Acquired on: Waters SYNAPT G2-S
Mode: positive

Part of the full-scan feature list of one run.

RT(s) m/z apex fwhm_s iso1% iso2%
821 514.283 5.1e2 4 - -
821 444.242 4.4e2 5 - -
822 205.158 5.5e2 2 - -
825 493.274 5.3e2 2 - -
825 447.263 6.3e2 2 - -
825 477.253 5.3e2 8 - -
826 688.140 6.1e2 1 - -
829 360.190 4.8e2 2 - -
829 325.205 1.0e3 10 - -
829 503.277 4.4e2 2 28 -
830 387.187 5.7e2 7 - -
830 274.675 5.5e2 1 - -
830 447.262 1.1e3 4 - -
830 493.274 6.2e2 3 - -
830 635.305 5.2e2 1 - -
830 576.323 5.0e2 2 - -
830 449.250 4.4e2 2 - -
831 489.252 5.2e2 8 - -
831 446.259 3.6e3 25 - -
831 732.102 6.4e2 6 34 -
831 652.315 4.5e2 2 - -
831 463.237 8.0e2 12 - -
831 492.270 2.2e3 15 - -
832 688.141 1.0e4 8 25 -
832 268.173 4.7e2 4 - -
832 432.196 8.5e2 13 - -
832 576.317 6.4e2 4 41 -
832 331.708 6.3e2 8 - -
832 464.244 4.9e2 2 - -
832 710.122 1.8e3 7 25 -
832 244.639 8.7e2 4 29 -
832 493.269 8.4e2 7 - -
832 175.622 4.5e2 6 - -
832 491.268 7.6e3 18 - -
832 634.305 1.5e3 11 - -
832 244.637 8.0e2 5 31 -
832 503.268 6.8e2 9 - -
832 301.671 5.3e2 2 - -
832 690.141 1.0e3 5 22 -
832 205.158 4.6e2 5 - -
833 558.308 1.1e3 7 - -
833 274.174 9.0e2 15 - -
835 308.701 5.7e2 8 - -
835 310.201 4.5e2 4 - -
835 571.299 5.0e2 1 47 -
836 635.307 4.4e2 4 64 32
836 710.122 1.0e3 4 - -
836 690.151 5.2e2 6 - -
837 571.303 5.9e2 9 - -
840 503.267 5.3e2 6 - -
840 493.273 6.6e2 2 - -
841 635.313 4.8e2 2 - -
843 448.249 6.4e2 6 48 -
844 634.309 6.3e2 2 - -
845 514.289 7.0e2 2 - -
845 503.269 6.9e2 5 - -
845 325.209 5.5e2 4 - -
848 503.265 5.2e2 4 - -
848 274.676 5.7e2 2 - -
849 635.309 4.5e2 2 - -
850 324.200 4.9e2 1 - -
850 448.246 7.2e2 2 - -
853 244.638 5.7e2 1 52 -
853 308.703 4.9e2 2 - -
853 513.299 9.1e2 3 - -
854 558.312 7.2e2 3 - -
855 513.303 4.4e2 2 - -
855 331.710 4.5e2 2 - -
857 175.621 5.1e2 1 17 -
858 635.303 4.8e2 4 43 -
858 571.302 5.8e2 7 - -
858 244.638 5.1e2 7 - -
861 634.296 6.2e2 1 - -
862 325.202 7.8e2 2 - -
863 175.622 4.6e2 3 - -
865 308.702 6.4e2 5 - -
867 244.639 4.9e2 2 - -
867 244.637 5.7e2 5 - -
867 448.248 4.5e2 2 - -
871 325.152 5.1e2 3 - -
871 514.291 4.5e2 2 - -
872 244.638 5.8e2 5 - -
872 205.158 4.8e2 4 26 -
875 513.300 6.1e2 5 - -
875 514.282 9.0e2 4 - -
876 175.622 4.7e2 7 - -
877 446.258 7.1e2 8 - -
877 308.701 5.6e2 2 - -
880 274.174 6.7e2 3 - -
883 513.299 6.5e2 10 - -
883 635.306 5.9e2 2 - -
883 308.703 4.8e2 2 - -
885 558.308 8.5e2 5 - -
889 325.205 9.5e2 14 - -
890 331.708 5.8e2 4 - -
891 291.132 5.0e2 4 - -
892 205.159 5.3e2 1 - -
893 514.289 7.1e2 1 - -
895 244.639 5.8e2 4 - -
895 331.708 7.6e2 2 - -
897 558.312 6.7e2 2 - -
897 325.205 9.3e2 13 - -
898 308.703 8.3e2 2 51 -
900 205.158 5.6e2 2 - -
901 513.299 7.0e2 6 - -
902 342.715 4.6e2 6 - -
903 244.638 4.4e2 7 - -
903 446.256 5.7e2 2 30 -
906 447.249 5.4e2 1 - -
907 514.284 1.0e3 3 - -
907 324.198 4.5e2 1 - -
907 332.207 4.8e2 1 - -
908 175.623 5.0e2 1 - -
910 205.158 6.0e2 2 - -
911 221.025 5.2e2 5 - -
914 342.713 5.4e2 3 54 -
914 309.203 4.5e2 1 - -
915 402.725 4.6e2 2 50 -
918 331.709 7.8e2 6 - -
921 513.299 5.0e2 3 - -
921 491.267 6.1e2 1 32 -
922 175.622 5.2e2 4 - -
923 111.089 4.7e2 1 - -
923 308.703 5.3e2 5 64 -
925 365.220 4.8e2 4 - -
928 342.714 6.4e2 5 - -
929 331.207 1.6e3 91 - -
931 308.702 7.0e2 2 28 -
931 205.158 6.0e2 17 - -
932 513.294 4.5e2 2 - -
933 175.621 6.5e2 4 - -
934 447.243 7.0e2 5 - -
935 342.714 5.0e2 4 - -
935 491.269 4.4e2 3 - -
936 308.703 5.7e2 2 - -
936 589.257 4.4e2 2 - -
936 513.299 7.9e2 6 - -
941 313.118 5.6e2 3 - -
942 514.290 4.6e2 2 - -
943 513.303 4.8e2 1 - -
943 343.215 4.6e2 2 - -
943 342.719 5.4e2 2 - -
945 291.132 4.4e2 3 - -
946 98.974 5.0e2 13 - -
948 514.282 6.6e2 13 - -
949 275.043 7.3e2 4 - -
949 308.700 6.7e2 2 30 -
949 447.244 5.6e2 1 - -
949 308.702 6.9e2 3 - -
950 402.724 4.8e2 3 - -
951 514.284 5.6e2 3 - -
956 513.299 5.0e2 3 - -
956 365.218 4.8e2 2 - -
956 343.213 4.5e2 2 - -
958 111.090 4.8e2 3 - -
958 331.708 7.6e2 12 26 -
958 205.158 5.4e2 4 - -
960 342.712 5.4e2 2 - -
960 364.726 5.2e2 2 - -
961 446.259 8.5e2 2 - -
962 581.326 6.3e2 6 30 -
964 175.622 6.9e2 5 - -
967 342.714 7.6e2 5 40 -
969 446.259 6.0e2 10 - -
971 308.702 5.3e2 2 35 -
972 447.243 5.4e2 9 - -
972 513.299 4.7e2 2 - -
973 111.090 4.6e2 2 - -
976 581.322 4.6e2 2 - -
976 175.622 7.5e2 4 - -
983 331.210 7.0e2 1 - -
984 205.158 5.6e2 2 - -
985 331.708 8.5e2 1 - -
987 205.158 7.6e2 4 - -
987 308.702 4.8e2 4 - -
988 513.299 5.6e2 2 - -
988 491.268 5.2e2 2 - -
989 342.714 6.7e2 1 52 -
989 331.708 6.3e2 7 - -
989 447.243 5.9e2 6 - -
991 365.225 4.9e2 1 - -
992 758.182 4.9e2 7 - -
995 308.703 5.3e2 3 - -
998 342.714 6.6e2 4 17 -
998 343.217 5.9e2 1 - -
1000 364.727 4.4e2 2 - -
1000 331.707 6.5e2 6 - -
1001 98.974 6.6e2 7 - -
1003 342.715 7.1e2 8 - -
1004 175.622 8.3e2 2 - -
1007 98.974 5.0e2 4 - -
1009 175.622 6.1e2 2 - -
1009 175.624 5.1e2 1 - -
1010 342.715 8.3e2 2 26 -
1010 205.158 7.4e2 4 - -
1012 331.708 5.1e2 2 - -
1012 343.218 5.5e2 2 - -
1013 98.974 5.6e2 5 - -
1014 308.704 4.7e2 1 - -
1015 365.220 4.9e2 1 38 -
